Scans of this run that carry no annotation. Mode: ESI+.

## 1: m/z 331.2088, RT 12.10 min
```text
91.0543,14%
95.0455,7%
101.0036,8%
119.0867,6%
191.1676,5%
229.9644,6%
240.2715,6%
284.1998,7%
331.2076,100%
```

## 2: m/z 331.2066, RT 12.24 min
```text
91.0525,15%
99.9928,6%
120.1035,5%
124.0867,5%
127.0365,5%
240.2622,5%
290.1603,4%
331.2058,100%
```

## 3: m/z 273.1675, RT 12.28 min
```text
149.0730,6%
171.9659,5%
232.0602,13%
273.1685,100%
```

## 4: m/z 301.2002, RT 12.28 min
```text
81.0756,8%
117.0695,12%
237.1104,6%
240.2307,5%
255.1551,5%
299.3503,6%
301.1993,100%
```

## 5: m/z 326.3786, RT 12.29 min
```text
184.2064,2%
186.2218,29%
187.2247,6%
191.0659,3%
191.0876,2%
191.1052,2%
225.1302,2%
301.9071,2%
310.2587,2%
326.3793,100%
```

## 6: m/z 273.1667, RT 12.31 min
```text
213.1103,5%
232.0626,26%
273.1665,100%
```

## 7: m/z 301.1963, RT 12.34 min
```text
161.1211,5%
211.0939,4%
299.1466,6%
301.1977,100%
```

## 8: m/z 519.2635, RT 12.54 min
```text
142.9465,1%
151.0382,1%
177.0244,1%
232.0643,2%
250.2257,1%
254.0451,6%
255.0452,1%
260.1674,3%
271.0943,1%
309.1847,1%
356.1906,1%
371.1418,1%
399.2821,1%
490.3177,1%
516.4069,1%
517.3007,1%
517.3781,2%
519.2625,100%
```

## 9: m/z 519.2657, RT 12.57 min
```text
84.0934,1%
121.0634,1%
165.0908,1%
197.1008,1%
232.0659,2%
253.9604,1%
254.0454,11%
255.0458,3%
260.1637,1%
282.2799,1%
298.3483,1%
310.1562,1%
314.0024,1%
336.0527,1%
422.1007,1%
485.1042,4%
486.0954,1%
519.2662,100%
```

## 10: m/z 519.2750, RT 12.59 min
```text
135.0105,1%
151.0769,1%
157.0838,1%
230.0643,1%
231.0328,1%
232.0677,3%
250.0797,1%
254.0504,9%
259.1176,1%
291.1293,1%
311.0853,1%
323.1600,1%
351.1394,1%
395.0154,2%
485.1078,2%
517.2637,1%
517.3889,1%
519.2756,100%
```

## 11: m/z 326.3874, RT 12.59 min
```text
71.0891,1%
80.9503,1%
104.9950,1%
132.9878,1%
163.0007,1%
182.1954,1%
184.2110,2%
184.8940,2%
186.2264,24%
187.2318,4%
190.0930,1%
210.0848,1%
227.0986,1%
244.9625,1%
326.3869,100%
```

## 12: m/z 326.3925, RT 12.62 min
```text
80.9526,6%
104.9973,6%
123.0508,1%
152.1203,1%
161.0656,1%
162.9592,1%
167.0139,1%
184.0499,1%
184.2152,3%
184.8968,3%
185.8959,1%
186.2287,17%
187.0061,1%
187.2355,2%
255.1287,1%
270.1753,1%
286.1596,1%
326.3921,100%
```

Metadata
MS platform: impact
Time: 72 h
Run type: standard
Material: PA mix standards: phenazines, quinolones, homoserine lactones, rhamnolipids
Setting: static 24-well plate, 37 C
Data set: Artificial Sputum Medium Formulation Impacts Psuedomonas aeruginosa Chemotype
